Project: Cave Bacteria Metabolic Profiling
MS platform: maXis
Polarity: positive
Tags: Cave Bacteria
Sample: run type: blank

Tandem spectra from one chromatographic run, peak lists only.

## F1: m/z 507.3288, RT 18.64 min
91.053 99
163.150 105
172.097 160
202.992 104
227.065 105
285.235 99
302.081 115
331.183 105
350.287 104
377.315 122
382.188 182
421.220 107
437.243 104
466.436 114
467.102 107
505.319 107
505.459 150
507.328 999

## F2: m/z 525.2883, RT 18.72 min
101.068 96
161.080 75
166.932 87
180.922 87
184.042 89
184.887 193
185.886 74
186.146 93
195.201 84
275.087 75
285.829 106
301.145 77
371.266 87
423.413 78
455.125 82
522.592 166
523.598 78
525.288 999

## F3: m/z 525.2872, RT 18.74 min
97.104 88
125.019 87
133.089 98
135.091 100
172.097 206
187.119 88
191.104 93
193.002 91
252.965 87
254.100 163
304.199 84
325.220 94
327.223 116
508.420 94
519.357 101
522.592 260
523.594 187
525.287 999

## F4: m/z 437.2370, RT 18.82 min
137.013 53
158.955 55
160.034 46
184.887 84
190.157 46
211.199 46
220.042 46
249.106 49
250.035 48
256.976 60
270.329 46
287.114 51
361.729 48
395.345 53
401.379 50
435.224 54
435.303 62
437.235 999

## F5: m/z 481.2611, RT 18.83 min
123.082 56
123.117 66
125.099 70
133.002 60
156.063 78
184.885 93
226.179 61
251.175 67
271.204 72
339.105 57
343.169 71
343.222 57
373.272 62
434.355 67
441.485 79
463.201 63
479.337 103
481.262 999

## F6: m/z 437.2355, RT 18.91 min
118.077 71
125.970 69
135.109 78
156.175 76
158.953 73
212.965 70
240.075 71
288.112 77
327.270 69
350.164 70
375.325 79
393.253 87
395.349 83
402.762 72
435.220 123
435.292 92
435.412 90
437.236 999

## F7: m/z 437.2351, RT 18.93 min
109.101 99
123.113 82
158.953 76
184.891 124
186.117 81
213.046 88
221.043 74
227.041 82
256.981 110
261.120 102
292.240 75
299.203 79
305.188 98
316.270 76
389.376 79
394.294 77
435.386 81
437.235 999

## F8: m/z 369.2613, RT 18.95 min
102.055 99
103.062 96
105.073 99
184.897 112
189.128 112
189.161 112
191.203 93
213.193 93
323.083 93
324.327 339
325.323 103
327.225 155
327.246 155
347.869 106
350.819 88
367.183 93
367.273 94
369.261 999

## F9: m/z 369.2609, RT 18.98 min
93.070 375
101.063 270
105.067 286
108.094 312
111.051 312
134.176 270
148.986 338
160.084 270
160.946 270
162.967 286
177.008 275
184.891 608
205.116 286
210.192 291
324.328 460
327.232 534
367.286 296
369.261 999

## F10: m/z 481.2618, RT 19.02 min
118.064 60
153.046 59
184.889 70
191.176 55
235.246 56
252.885 55
284.292 68
296.873 55
307.383 89
352.743 69
378.374 56
401.379 85
411.107 72
413.334 60
470.265 60
475.287 64
479.314 57
481.263 999

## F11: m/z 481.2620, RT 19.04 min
131.088 75
167.019 55
172.101 102
184.886 101
192.006 70
217.013 58
252.961 55
303.883 62
341.198 63
372.063 59
393.328 62
403.241 65
407.423 57
433.324 55
439.232 56
460.416 57
479.431 84
481.264 999

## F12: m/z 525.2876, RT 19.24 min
153.024 72
166.144 64
184.887 142
252.877 156
270.321 92
272.840 62
321.110 64
368.841 64
392.216 67
411.768 65
413.807 64
443.952 68
481.286 79
509.465 78
522.589 214
523.392 70
523.600 194
525.286 999

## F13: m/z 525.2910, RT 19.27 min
113.098 67
115.963 62
169.088 72
184.889 125
220.869 56
226.069 67
252.881 58
332.226 55
355.807 57
379.259 65
402.758 56
420.102 57
454.285 58
522.494 63
522.594 177
523.257 108
523.596 231
525.288 999

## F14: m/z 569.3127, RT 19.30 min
184.988 80
189.013 83
226.956 113
240.112 83
245.088 86
265.075 84
274.092 83
285.819 80
287.896 74
296.992 90
375.745 79
417.800 76
499.207 83
503.685 101
504.435 87
524.457 84
566.534 131
569.311 999

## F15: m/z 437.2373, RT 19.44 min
105.945 77
136.941 74
146.994 89
156.949 69
166.985 71
168.066 81
189.012 101
197.049 73
198.150 65
244.842 65
260.006 73
301.069 71
323.112 68
325.976 73
375.229 69
379.201 75
434.906 74
437.237 999

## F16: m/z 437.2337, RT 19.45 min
139.987 67
167.109 74
171.001 79
174.988 74
183.094 78
184.893 74
188.014 75
190.983 67
202.947 69
216.960 69
260.862 67
264.972 72
290.062 80
361.163 69
397.418 90
435.205 113
435.366 73
437.236 999

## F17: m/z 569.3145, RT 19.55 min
143.037 102
158.081 120
212.087 138
213.078 106
216.923 102
226.960 126
247.215 117
247.968 126
268.862 108
271.014 110
279.131 120
299.161 104
343.162 113
375.853 102
455.307 117
508.739 110
567.299 135
569.313 999

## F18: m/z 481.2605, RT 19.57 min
130.090 87
156.120 94
166.129 79
172.098 77
184.891 100
186.114 96
218.979 114
228.875 85
231.106 83
252.136 85
254.096 145
287.835 85
296.893 75
328.119 79
343.232 79
438.199 92
448.836 84
481.260 999

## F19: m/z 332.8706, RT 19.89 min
132.963 229
134.957 999
144.948 353
146.944 250
150.953 355
152.968 621
172.093 196
176.910 630
178.947 518
180.965 204
190.870 192
194.962 219
196.916 221
196.956 215
210.866 297
244.894 190
248.861 237
250.938 217

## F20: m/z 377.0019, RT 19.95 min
115.961 192
134.958 999
136.954 250
142.952 254
144.947 596
146.944 334
150.954 183
152.967 268
177.949 142
178.947 376
179.948 171
188.939 146
190.935 147
196.956 371
212.863 178
229.876 131
258.854 140
294.878 146

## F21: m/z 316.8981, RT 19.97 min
100.933 69
113.063 48
118.944 75
134.977 49
146.938 70
160.893 47
162.974 999
163.001 47
172.096 47
173.102 52
180.986 342
186.937 55
196.932 49
198.998 125
212.907 64
238.879 74
240.991 98
268.887 81

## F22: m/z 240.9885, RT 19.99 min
112.984 65
116.972 122
117.926 82
134.979 138
136.957 63
151.056 66
162.919 75
162.974 999
163.977 95
165.965 67
166.075 78
172.101 63
180.885 59
180.987 705
181.013 79
198.996 158
200.986 69
221.910 58

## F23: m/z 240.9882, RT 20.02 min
115.058 40
129.133 41
134.954 41
134.981 100
135.968 49
138.931 41
147.951 65
150.954 45
162.974 999
163.975 44
171.907 49
180.985 579
181.035 47
181.983 55
198.926 42
198.996 76
204.006 42
205.139 50

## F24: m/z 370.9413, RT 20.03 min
120.985 163
134.957 999
142.952 299
146.999 227
152.968 200
162.973 177
165.007 541
178.948 493
196.958 340
204.949 206
214.917 256
232.924 594
234.926 194
236.886 178
236.933 194
250.936 392
272.862 204
310.944 171

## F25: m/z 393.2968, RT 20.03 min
134.958 544
142.950 165
162.975 329
178.897 191
178.947 375
180.984 629
194.894 999
196.892 316
196.958 417
212.905 787
214.907 161
230.914 406
238.885 746
256.895 639
258.890 409
274.907 608
276.905 236
292.921 166
